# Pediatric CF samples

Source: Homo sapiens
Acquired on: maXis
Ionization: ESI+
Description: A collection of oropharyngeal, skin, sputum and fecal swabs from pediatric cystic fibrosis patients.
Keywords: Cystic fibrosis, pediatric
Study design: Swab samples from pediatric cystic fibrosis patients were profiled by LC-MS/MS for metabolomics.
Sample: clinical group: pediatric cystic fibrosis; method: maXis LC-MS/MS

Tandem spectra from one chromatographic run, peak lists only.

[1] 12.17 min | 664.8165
{"mz_values": [115.0779,117.0924,137.1042,157.1206,175.1308,186.1238,231.1585,233.1736,291.2140,380.2465,389.2464,427.2860,447.2930,448.2959,505.3365,563.3712,621.4277,661.5296],
 "intensity_values": [33.58,71.67,30.23,57.54,80.75,43.51,46.87,64.67,30.23,50.50,55.92,32.12,100.00,38.83,77.99,64.84,67.60,35.94]}

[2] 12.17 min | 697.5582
{"mz_values": [95.0829,123.1150,161.1376,168.1094,243.1757,283.2608,285.2635,294.2028,309.2739,345.1990,385.2301,413.1503,413.2615,466.3223,631.4722,695.4808,695.5737,697.5596],
 "intensity_values": [9.25,10.82,9.34,9.86,9.08,13.78,9.86,8.90,10.12,8.81,11.87,10.30,16.66,9.95,28.88,13.61,82.57,100.00]}

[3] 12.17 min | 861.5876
{"mz_values": [117.0886,157.1143,175.1329,247.1748,337.1073,447.2924,549.4286,549.4851,563.3923,583.3821,792.5958,793.5986,794.6083,853.5826,854.5928,859.6180,859.7255,861.5942],
 "intensity_values": [21.30,9.39,9.70,9.45,19.41,17.33,9.70,13.49,9.58,9.70,100.00,63.09,24.26,16.38,13.67,19.29,10.96,25.90]}

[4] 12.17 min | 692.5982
{"mz_values": [177.1173,191.1795,255.2318,256.2354,283.2608,284.2613,297.2735,309.2830,310.2834,326.2106,379.2397,416.7450,435.3375,465.3701,641.9431,647.4626,689.5499,690.5191],
 "intensity_values": [9.59,15.99,100.00,35.94,57.37,18.35,11.76,14.95,10.25,12.23,14.95,10.72,9.31,9.50,13.73,10.35,21.73,22.58]}

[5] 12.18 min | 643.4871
{"mz_values": [123.0345,135.1139,153.1320,249.1064,255.1616,277.0415,283.2584,295.1874,296.8937,301.1458,317.1710,318.1737,331.2160,365.1333,373.4435,435.3469,641.5274,643.4819],
 "intensity_values": [5.59,5.70,6.51,6.18,6.02,6.13,6.88,5.54,6.18,9.95,100.00,11.08,5.11,5.65,6.67,5.70,7.74,52.34]}

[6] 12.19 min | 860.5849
{"mz_values": [115.0767,175.1325,186.1214,217.1573,233.1757,291.2097,429.7761,447.3025,547.3528,554.8711,563.4003,680.6135,792.5894,793.6024,794.6063,795.5416,815.5822,858.6201],
 "intensity_values": [17.43,18.54,10.02,12.23,8.39,8.52,9.11,8.46,9.17,10.61,9.17,8.13,100.00,23.35,14.71,8.59,8.33,9.24]}

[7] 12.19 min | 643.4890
{"mz_values": [95.0835,115.0724,283.2644,301.1411,317.1199,317.1682,318.1730,319.1783,330.1622,332.2314,333.1913,349.2389,365.2569,389.1917,390.1797,494.4238,535.3353,643.4939],
 "intensity_values": [5.20,7.00,12.94,5.62,5.09,100.00,29.66,9.55,5.94,5.73,7.21,5.99,5.62,5.15,7.69,6.58,5.73,15.38]}

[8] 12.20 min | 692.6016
{"mz_values": [85.1050,125.0610,127.1120,183.1076,236.1397,255.2303,256.2482,262.1885,283.2606,297.2795,298.2800,404.2415,505.3254,640.4421,669.1218,689.4877,689.5416,690.5395],
 "intensity_values": [9.13,8.88,8.31,8.39,8.97,100.00,14.22,8.47,37.43,22.03,15.30,11.93,13.73,8.47,14.88,12.17,17.60,9.95]}

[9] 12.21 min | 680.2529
{"mz_values": [283.2646,337.1019,338.1060,365.1346,366.1388,367.1408],
 "intensity_values": [10.82,44.12,8.51,100.00,18.12,4.42]}

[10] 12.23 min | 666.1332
{"mz_values": [117.0895,157.1185,175.1316,233.1755,291.2124,309.2277,389.2524,409.2655,438.2834,447.2925,448.2991,505.3351,506.3441,563.3762,564.3730,621.4150,663.5510,664.5527],
 "intensity_values": [13.07,10.58,26.68,25.51,7.79,8.04,14.78,11.42,7.31,17.82,7.12,20.61,7.05,13.77,7.74,11.90,100.00,46.53]}

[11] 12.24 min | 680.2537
{"mz_values": [283.2642,337.1034,338.1064,365.1349,366.1397],
 "intensity_values": [7.78,48.93,9.54,100.00,24.87]}

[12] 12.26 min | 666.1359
{"mz_values": [115.0771,117.0897,175.1342,186.1232,233.1753,331.2136,380.2429,389.2505,409.2650,438.2845,447.2966,467.3147,505.3344,563.3712,621.4164,622.4176,663.5533,664.5552],
 "intensity_values": [9.08,16.70,17.96,10.93,24.29,8.31,9.91,13.56,7.68,14.66,15.84,8.66,27.86,12.12,22.24,7.24,100.00,55.62]}

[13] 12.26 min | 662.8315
{"mz_values": [115.0747,117.0892,157.1227,175.1314,215.1481,233.1749,291.2167,309.2781,310.2799,311.2921,331.2104,389.2485,447.2948,467.3090,505.3315,563.3755,564.3840,621.4260],
 "intensity_values": [49.95,57.42,69.34,97.61,32.42,99.80,44.48,71.19,74.12,37.72,27.59,70.07,100.00,33.03,45.46,74.12,28.64,56.20]}

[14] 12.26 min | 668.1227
{"mz_values": [117.0938,175.1326,233.1728,291.2180,313.2033,389.2554,438.2838,447.2931,448.2921,467.3149,505.3337,563.3779,621.4194,622.4186,664.5543,665.5638,666.5700,668.1199],
 "intensity_values": [25.29,24.40,32.43,25.77,21.39,56.73,29.09,53.04,30.02,26.74,44.60,37.47,46.63,24.69,51.44,84.46,37.23,100.00]}

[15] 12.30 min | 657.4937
{"mz_values": [283.2711,309.2784,310.2798,311.2941,389.2458,447.2899,563.3774,587.3922,654.5316,655.5059],
 "intensity_values": [4.95,100.00,28.96,12.71,4.66,4.60,4.17,5.06,10.14,9.84]}

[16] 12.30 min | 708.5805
{"mz_values": [145.1003,267.1579,279.1491,297.1687,361.2292,365.1336,366.1368,367.1390,641.4529,705.5779,708.5724],
 "intensity_values": [5.06,5.33,7.34,7.40,11.91,100.00,20.08,6.77,5.24,5.76,12.66]}

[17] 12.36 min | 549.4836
{"mz_values": [107.9675,161.1340,164.9202,195.9706,227.2039,228.2046,256.2310,262.2567,279.2165,337.1036,347.2566,365.1244,481.3513,546.3601,546.4437,547.4539,549.4792],
 "intensity_values": [6.88,5.16,5.32,6.55,9.09,6.39,7.12,15.72,6.30,16.21,5.40,6.06,4.75,5.40,7.37,11.55,100.00]}

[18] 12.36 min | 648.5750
{"mz_values": [255.2285,256.2328,283.2631,337.1032,338.1092],
 "intensity_values": [17.65,9.14,6.85,100.00,17.50]}

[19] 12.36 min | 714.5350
{"mz_values": [127.1158,151.1208,201.1226,309.2761,313.2469,373.2361,375.1986,401.2322,402.2331,403.2450,460.4124,530.4238,649.4217,667.8036,711.5018,712.5129,712.5807,714.5353],
 "intensity_values": [5.85,7.67,5.91,12.40,6.90,5.85,6.14,100.00,22.24,16.32,6.26,5.85,5.79,5.85,9.42,8.60,10.53,23.88]}

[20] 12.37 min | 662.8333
{"mz_values": [115.0732,117.0910,157.1216,175.1327,186.1235,206.1392,233.1737,291.2207,309.2787,311.2940,389.2540,438.2885,447.2894,505.3332,563.3752,564.3795,621.4204,622.4232],
 "intensity_values": [32.35,97.46,71.63,93.36,37.35,29.13,74.17,26.54,22.35,58.59,31.18,24.54,74.85,100.00,77.98,22.35,63.72,29.86]}

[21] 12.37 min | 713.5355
{"mz_values": [146.0899,309.2762,345.2375,361.2468,366.1324,367.1319,399.2119,401.2284,402.2236,402.2447,428.2836,644.5054,667.4590,709.5766,710.5817,711.5182,711.5823,713.5319],
 "intensity_values": [9.29,13.77,8.79,9.29,13.77,9.62,13.93,80.66,9.29,14.01,10.45,9.12,9.62,14.18,11.69,19.81,12.44,100.00]}

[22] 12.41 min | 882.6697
{"mz_values": [149.1370,158.9601,251.2342,255.2342,283.2621,284.2682,293.2073,311.2903,312.2993,433.2494,525.8572,567.4286,663.5202,751.6161,879.7029,880.6649,880.9431,882.6662],
 "intensity_values": [10.33,13.21,10.82,12.54,42.77,11.19,10.91,27.95,18.27,10.43,15.60,10.91,10.53,11.10,20.19,32.54,13.88,100.00]}

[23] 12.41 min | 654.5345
{"mz_values": [309.2793,337.1044,338.1087,339.1117,369.2397,651.5540,652.5576,654.5371],
 "intensity_values": [7.12,100.00,44.43,6.57,4.04,8.96,7.97,12.33]}

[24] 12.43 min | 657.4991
{"mz_values": [89.0617,233.1766,243.1687,273.1828,307.2403,309.2773,310.2824,311.2940,312.2964,318.2983,350.2199,397.3796,438.2949,447.2969,587.4606,588.4721,654.5304,655.5279],
 "intensity_values": [12.67,16.31,12.59,10.63,10.91,100.00,29.27,43.53,12.30,14.64,10.72,22.08,17.15,13.23,28.15,11.55,47.53,47.34]}

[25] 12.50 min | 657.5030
{"mz_values": [117.0907,175.1131,175.1338,233.1738,273.1667,283.2592,309.2776,310.2783,311.2922,317.1699,505.3381,637.6221,653.5311,654.5291,655.4843,655.5377,655.9010,657.5099],
 "intensity_values": [19.59,8.92,7.64,11.65,7.82,9.03,100.00,12.85,33.67,11.28,8.80,8.25,17.04,30.15,17.04,34.13,7.34,79.20]}

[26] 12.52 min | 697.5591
{"mz_values": [82.0738,97.1026,166.0531,184.2023,220.9531,291.2237,298.2853,313.2585,377.3401,387.2551,409.3226,411.2986,627.4919,682.6494,694.6034,695.4576,695.5807,697.5585],
 "intensity_values": [10.08,9.48,8.98,8.06,9.15,8.56,9.41,10.24,7.81,8.65,8.48,8.23,12.34,8.40,15.37,7.98,93.21,100.00]}

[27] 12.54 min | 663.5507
{"mz_values": [115.0748,117.0924,175.1344,233.1721,311.2885,351.2275,389.2516,438.2856,447.2907,495.2627,505.3373,506.3438,525.3491,551.3240,563.3770,621.4166,622.4122,663.5496],
 "intensity_values": [20.17,33.96,23.35,19.82,41.85,19.34,21.56,19.89,46.78,34.16,54.69,18.43,35.28,19.75,33.20,23.22,21.69,100.00]}

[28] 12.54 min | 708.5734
{"mz_values": [133.1007,167.1034,297.1673,361.2348,363.2519,365.1345,366.1414,389.2411,401.2303,495.2714,551.3292,552.3351,607.3862,608.3944,639.4961,663.4503,690.6323,706.5858],
 "intensity_values": [4.86,4.82,4.55,22.20,4.91,100.00,30.76,4.47,4.77,7.67,9.63,4.55,5.18,5.49,7.09,5.46,5.76,8.33]}

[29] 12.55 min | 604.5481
{"mz_values": [97.1009,124.0022,145.0895,161.0921,166.1112,193.0768,232.8989,236.1302,255.1856,255.2294,256.2306,283.2641,309.2820,320.2121,345.2406,365.1310,471.3535,601.5715],
 "intensity_values": [9.92,7.09,6.99,7.97,10.54,6.91,7.44,7.89,10.89,100.00,16.92,8.59,11.60,12.31,8.86,43.04,10.36,6.99]}

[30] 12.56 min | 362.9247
{"mz_values": [90.9780,105.0336,106.0366,163.0747,164.0797,165.0927,167.0103,240.2646,243.0954,260.1216,361.3351],
 "intensity_values": [19.07,55.52,24.15,100.00,19.81,6.99,8.83,7.66,18.57,5.50,5.50]}

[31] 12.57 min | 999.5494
{"mz_values": [337.1027,338.1046,685.4349,997.7291],
 "intensity_values": [100.00,18.85,13.59,6.87]}

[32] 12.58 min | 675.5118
{"mz_values": [95.0835,337.1039,365.1366,551.3405,607.3876,673.5009,675.5212],
 "intensity_values": [4.74,37.01,100.00,4.97,5.52,4.46,12.06]}

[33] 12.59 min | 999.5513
{"mz_values": [337.1038,338.1062,685.4393,686.4421],
 "intensity_values": [100.00,19.68,11.93,4.35]}

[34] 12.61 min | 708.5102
{"mz_values": [153.0901,209.1134,267.1675,297.1650,311.2896,361.2316,365.1331,366.1409,495.2634,496.2621,497.2645,551.3253,552.3318,607.3874,608.3926,663.4531,664.4566,706.5983],
 "intensity_values": [8.87,6.78,8.34,10.04,6.46,6.81,100.00,18.91,50.34,17.11,8.31,81.54,19.52,68.75,32.01,62.79,35.25,7.34]}

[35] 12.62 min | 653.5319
{"mz_values": [317.1678,337.1029,338.1044,651.5552,653.5331],
 "intensity_values": [4.01,100.00,11.64,13.78,19.74]}

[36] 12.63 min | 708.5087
{"mz_values": [183.0991,267.1653,361.2389,365.1359,366.1383,439.1966,495.2634,496.2736,497.2678,551.3265,552.3283,553.3396,607.3899,608.3910,609.4010,663.4502,664.4542,665.4684],
 "intensity_values": [4.65,4.55,4.85,65.67,20.30,15.95,52.64,16.48,12.18,86.18,35.21,8.90,100.00,29.39,10.59,69.14,27.59,6.29]}

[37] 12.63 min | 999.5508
{"mz_values": [337.1035,338.1058,685.4319,686.4359],
 "intensity_values": [100.00,20.68,10.84,4.97]}

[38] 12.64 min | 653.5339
{"mz_values": [195.1023,317.1715,337.1029,338.1076,339.1136,343.2207,651.5539,653.5312],
 "intensity_values": [4.54,9.49,100.00,29.52,6.21,4.43,10.24,31.74]}

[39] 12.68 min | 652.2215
{"mz_values": [255.2283,337.1039,338.1065],
 "intensity_values": [4.42,100.00,16.48]}

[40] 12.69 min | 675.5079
{"mz_values": [179.1532,283.2588,291.2165,309.2754,337.1037,359.2220,361.2303,365.1349,366.1389,389.2468,467.3127,495.2573,551.3254,607.3864,663.4564,673.4957,673.5425,675.5132],
 "intensity_values": [5.29,5.18,4.59,13.34,53.61,6.43,5.53,100.00,12.12,5.22,5.88,8.91,20.56,13.57,7.45,8.55,16.99,12.79]}

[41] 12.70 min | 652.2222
{"mz_values": [255.2317,337.1038,338.1056],
 "intensity_values": [5.78,100.00,25.85]}

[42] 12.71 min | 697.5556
{"mz_values": [109.0952,123.0434,168.0520,190.0168,197.1343,271.2212,279.2424,283.2760,303.2910,307.2618,319.2220,385.2275,469.3123,663.4649,664.4796,694.5869,695.5685,697.5603],
 "intensity_values": [9.03,7.67,8.07,9.58,7.91,17.97,9.50,9.91,8.15,7.43,8.78,8.39,9.66,9.27,8.54,7.35,56.88,100.00]}

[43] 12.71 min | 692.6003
{"mz_values": [135.1133,140.0784,151.1095,183.1001,233.1565,255.2296,256.1800,256.2329,283.2659,284.2639,297.2747,298.2771,309.2718,379.2562,437.3461,668.1371,689.5380,690.5533],
 "intensity_values": [12.12,10.53,12.27,9.27,11.40,100.00,8.31,20.90,25.59,23.35,19.64,19.08,12.35,10.37,8.47,8.47,17.26,18.13]}

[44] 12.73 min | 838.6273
{"mz_values": [115.0736,117.0898,175.1364,177.1164,181.1243,215.1637,228.8154,291.2128,304.2129,365.1446,444.8214,505.3323,633.4422,635.4926,834.7021,835.7073,836.7151,838.6352],
 "intensity_values": [9.03,12.10,26.51,7.87,9.14,8.04,6.95,9.26,7.41,6.95,7.18,6.95,10.07,6.83,7.35,8.22,18.12,100.00]}

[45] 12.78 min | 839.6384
{"mz_values": [111.0791,117.0916,157.1232,175.1320,225.1650,233.1755,244.1663,265.8683,291.2215,311.2967,321.9133,411.3539,609.9295,737.4932,836.6710,837.6194,837.6797,839.6367],
 "intensity_values": [19.91,34.22,26.88,25.62,19.16,28.73,25.88,16.92,19.41,20.66,18.41,19.28,23.39,19.91,20.66,21.52,44.16,100.00]}

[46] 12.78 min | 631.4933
{"mz_values": [209.1120,281.2486,283.2603,289.1051,289.1644,305.1712,309.2885,310.2825,317.1632,319.1883,320.1840,337.1084,348.2397,485.4259,549.4658,595.0632,629.4861,631.4912],
 "intensity_values": [8.34,12.63,47.97,8.77,7.91,15.48,7.57,12.82,8.25,100.00,14.01,9.55,8.17,13.07,9.03,7.48,19.18,42.72]}

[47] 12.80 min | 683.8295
{"mz_values": [117.0896,157.1210,175.1303,233.1726,313.2022,338.1052,365.1360,366.1378,389.2498,409.2648,447.2903,505.3389,607.3918,608.3909,621.4155,663.4531,664.4586,679.4583],
 "intensity_values": [90.72,40.58,88.23,96.58,47.31,50.88,59.57,41.87,55.42,35.30,59.77,52.83,53.27,50.49,59.08,79.00,100.00,43.38]}

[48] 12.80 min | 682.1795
{"mz_values": [117.0914,157.1238,175.1317,233.1747,291.2147,337.1032,338.1067,365.1346,366.1381,367.1411,389.2614,505.3363,563.3698,607.3851,608.3940,663.4523,664.4561,679.4541],
 "intensity_values": [10.34,8.80,9.30,6.89,5.72,52.00,12.34,100.00,29.71,6.45,5.72,7.48,6.35,9.02,6.54,23.16,14.01,6.49]}

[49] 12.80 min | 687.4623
{"mz_values": [99.0811,117.0892,175.1328,186.1225,233.1762,331.2059,351.2200,389.2510,403.2418,409.2610,447.3003,496.3228,505.3395,563.3809,621.4190,679.4633,685.4328,685.5193],
 "intensity_values": [5.23,10.41,8.67,8.28,5.90,6.23,5.71,14.69,5.07,11.04,9.86,5.09,7.21,7.82,5.30,9.55,100.00,7.82]}

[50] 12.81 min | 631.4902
{"mz_values": [149.0950,159.1198,205.0853,209.0818,226.9526,277.1379,281.2457,283.2611,284.2843,302.1752,303.1887,304.1906,309.2725,319.1877,320.1863,325.3251,625.0807,629.4830],
 "intensity_values": [10.00,10.08,6.64,14.32,9.60,7.84,8.16,20.40,9.92,6.80,7.04,9.04,20.48,100.00,10.32,7.44,6.64,19.84]}

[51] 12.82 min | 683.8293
{"mz_values": [117.0893,157.1222,175.1329,233.1747,244.1630,338.1097,365.1339,366.1352,389.2509,447.2935,448.2968,505.3373,563.3760,607.3905,663.4475,664.4541,679.4577,681.5553],
 "intensity_values": [57.37,40.70,100.00,69.82,31.86,38.26,73.44,78.12,54.00,86.18,37.94,49.32,46.97,56.88,58.59,61.38,48.49,31.47]}

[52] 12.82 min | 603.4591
{"mz_values": [123.1169,133.1174,226.9554,233.0750,255.2307,256.2361,261.1539,262.1529,283.2607,291.1928,297.2785,299.2194,300.8956,313.2375,438.3611,466.3930,601.5200,603.4573],
 "intensity_values": [7.30,8.16,7.61,11.07,100.00,26.44,20.73,12.01,8.95,52.59,16.56,7.85,7.69,8.48,14.67,7.54,10.05,35.33]}

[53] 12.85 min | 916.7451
{"mz_values": [133.1022,173.1352,209.1485,235.1614,253.1553,273.1804,309.2798,310.2816,311.2912,337.1065,339.1145,365.1323,389.2965,575.5335,913.6851,913.7429,914.6779,916.7401],
 "intensity_values": [9.06,8.06,11.83,10.44,7.68,7.91,100.00,27.66,11.52,48.78,10.91,17.20,9.30,7.99,20.58,17.36,15.75,41.77]}

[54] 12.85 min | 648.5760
{"mz_values": [255.2319,283.2644,337.1033,338.1053],
 "intensity_values": [20.86,6.26,100.00,17.26]}

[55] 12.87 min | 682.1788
{"mz_values": [117.0909,157.1203,175.1333,186.1230,215.1481,233.1759,337.1044,338.1060,365.1347,366.1399,447.2906,505.3350,563.3801,607.3887,621.4151,663.4477,664.4523,679.4594],
 "intensity_values": [16.71,8.99,10.39,7.22,5.69,17.69,44.46,14.73,100.00,30.88,15.66,8.48,8.86,8.06,8.90,13.23,7.22,9.50]}

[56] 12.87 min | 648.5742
{"mz_values": [255.2301,256.2388,283.2574,297.2778,307.1949,337.1031,338.1057],
 "intensity_values": [24.11,4.45,7.95,4.49,4.62,100.00,11.07]}

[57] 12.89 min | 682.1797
{"mz_values": [115.0744,117.0916,157.1217,175.1317,186.1236,233.1729,291.2163,337.1046,338.1042,365.1351,366.1374,367.1416,389.2523,447.2927,505.3336,621.4152,663.4562,679.4614],
 "intensity_values": [7.84,13.16,7.76,18.80,7.84,10.01,9.60,49.19,11.33,100.00,29.71,6.93,9.03,13.40,11.75,13.21,11.43,11.31]}

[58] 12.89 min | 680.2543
{"mz_values": [117.0895,175.1328,233.1718,291.2173,337.1017,338.1072,365.1353,366.1391,389.2471,505.3301,563.3776,607.3917,663.4481,664.4573,677.5319],
 "intensity_values": [10.06,5.72,7.15,5.60,43.43,8.73,100.00,24.93,4.73,4.00,4.32,5.92,10.16,4.08,4.04]}

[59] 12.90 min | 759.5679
{"mz_values": [115.0741,117.0899,137.1053,157.1204,175.1318,186.1218,215.1472,233.1739,291.2136,389.2595,447.2964,467.3105,505.3264,506.3303,563.3802,621.4135,679.4587,737.5014],
 "intensity_values": [36.60,71.73,31.30,48.49,75.05,29.15,28.93,100.00,40.26,37.40,59.52,36.60,39.62,27.17,34.08,46.58,30.35,29.00]}

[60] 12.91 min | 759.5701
{"mz_values": [117.0903,157.1206,175.1319,186.1255,215.1602,233.1733,389.2501,409.2603,409.7697,447.2876,467.3074,563.3790,621.4171,622.4175,679.4642,737.5000,757.5610,759.5687],
 "intensity_values": [65.97,53.03,100.00,26.66,23.61,83.64,52.25,26.81,28.32,49.58,28.32,39.92,48.51,30.62,42.43,68.16,25.98,32.13]}

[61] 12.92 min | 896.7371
{"mz_values": [133.0885,161.1338,233.1423,265.1968,273.1593,283.2623,284.2616,327.2775,334.2072,371.2140,487.3286,581.4276,653.5058,892.7282,893.6456,893.6920,894.6768,896.7283],
 "intensity_values": [16.88,10.13,10.31,9.12,9.40,100.00,19.80,11.32,9.67,10.31,10.49,12.68,10.13,10.22,11.04,16.88,16.42,62.16]}

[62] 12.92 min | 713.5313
{"mz_values": [109.0665,112.0831,175.1275,355.3449,364.2510,399.2306,401.2299,402.2278,469.2755,513.0970,577.4388,648.5478,687.1332,687.4592,687.7998,711.5167,711.5666,713.5329],
 "intensity_values": [9.33,9.51,10.78,9.69,9.06,11.60,74.56,10.33,10.42,9.69,32.06,19.38,19.20,10.69,16.76,21.37,100.00,78.52]}

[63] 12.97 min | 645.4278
{"mz_values": [255.2281,283.2635,284.2633,285.2659,297.2780,298.2802,299.2131,319.1811,346.1967,349.2993,360.0306,467.4109,577.4428,578.4404,579.4393,602.5255,643.4559,643.5033],
 "intensity_values": [17.09,19.91,10.52,9.48,32.76,12.40,21.88,10.33,9.58,12.67,9.58,23.94,100.00,26.10,10.52,11.93,12.30,14.27]}

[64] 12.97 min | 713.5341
{"mz_values": [109.0965,179.1064,227.1779,244.2161,299.2224,309.2787,345.2369,362.2583,399.2209,401.2277,402.2371,403.2428,577.4378,578.4366,649.5410,711.5115,711.5692,713.5311],
 "intensity_values": [8.72,7.17,7.45,7.59,8.94,14.97,12.41,8.86,12.34,100.00,10.99,10.07,34.55,28.30,9.64,17.31,57.37,78.52]}

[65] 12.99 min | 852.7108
{"mz_values": [95.0868,113.1335,185.1095,225.1625,233.1765,248.1016,283.2635,284.2662,437.3311,523.4103,563.3644,565.4246,566.4136,684.9330,807.9940,808.0272,849.6696,850.6897],
 "intensity_values": [8.33,9.42,7.05,6.99,8.84,6.92,100.00,9.04,7.76,6.99,8.01,14.61,8.46,7.31,8.07,9.55,21.47,27.56]}

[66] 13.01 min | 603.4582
{"mz_values": [155.1439,247.2462,255.2292,256.2361,283.2625,284.2668,291.1890,297.2938,299.2187,321.2048,365.1285,409.3372,410.3281,431.3132,451.3646,493.4211,515.3994,603.4575],
 "intensity_values": [15.99,14.36,66.41,13.55,14.73,17.32,22.57,11.40,33.98,24.57,8.59,9.40,8.00,9.77,8.22,13.55,11.77,100.00]}

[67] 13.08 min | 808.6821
{"mz_values": [95.0888,117.0905,121.0993,139.0371,159.1187,163.1180,204.0676,207.1414,221.1621,226.9511,283.2617,284.2590,285.1773,343.1858,395.3619,491.3954,806.6044,806.6615],
 "intensity_values": [8.81,18.24,10.80,9.35,10.42,12.18,8.97,9.20,8.43,14.03,100.00,19.31,7.74,7.89,8.66,9.04,13.49,10.65]}

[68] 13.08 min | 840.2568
{"mz_values": [133.0862,175.1331,233.1756,248.1574,291.2147,311.2906,445.3351,447.3089,496.8315,621.4115,639.9676,680.4626,759.5207,836.7098,837.7062,837.7623,838.6442,838.7309],
 "intensity_values": [16.11,19.37,31.76,13.66,20.73,20.36,17.82,19.27,12.76,15.11,14.93,14.21,12.67,16.92,43.16,13.94,100.00,15.56]}

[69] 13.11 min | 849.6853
{"mz_values": [111.0846,111.1166,226.9493,267.1602,275.1722,283.2621,284.2632,308.2673,369.3512,443.3578,479.3467,564.4036,567.4359,782.5540,808.0173,846.6589,847.6698,849.6888],
 "intensity_values": [4.70,4.28,7.76,5.79,4.32,100.00,7.68,4.20,4.20,4.28,4.95,4.95,6.76,4.79,5.21,5.92,18.05,27.08]}

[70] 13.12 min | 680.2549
{"mz_values": [337.1040,338.1049,365.1353,366.1373],
 "intensity_values": [41.99,6.77,100.00,18.02]}

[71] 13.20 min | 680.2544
{"mz_values": [337.1024,338.1069,365.1355,366.1373,367.1422],
 "intensity_values": [49.71,5.08,100.00,16.08,4.63]}

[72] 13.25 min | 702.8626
{"mz_values": [137.1336,158.9611,159.1161,167.1378,184.0702,226.9495,227.9523,232.9099,270.7061,294.9362,339.2891,340.2825,349.2654,362.9263,363.9263,365.1378,430.9105,561.5226],
 "intensity_values": [5.71,29.88,5.00,4.68,7.71,100.00,8.42,4.91,4.49,10.38,17.54,6.32,4.96,19.13,7.34,29.98,7.62,9.17]}

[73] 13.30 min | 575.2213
{"mz_values": [91.0488,158.9643,174.9411,187.0128,226.9485,230.0895,232.9081,233.1552,235.0870,261.1119,263.0829,298.2027,322.8482,337.1044,338.1025,361.1357,365.1369,375.2188],
 "intensity_values": [5.29,7.93,5.36,5.95,5.36,8.66,13.37,5.80,5.80,40.01,5.73,5.07,9.40,87.06,13.73,6.54,100.00,6.09]}

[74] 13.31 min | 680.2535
{"mz_values": [337.1040,338.1048,365.1341,366.1365],
 "intensity_values": [44.68,11.26,100.00,25.88]}
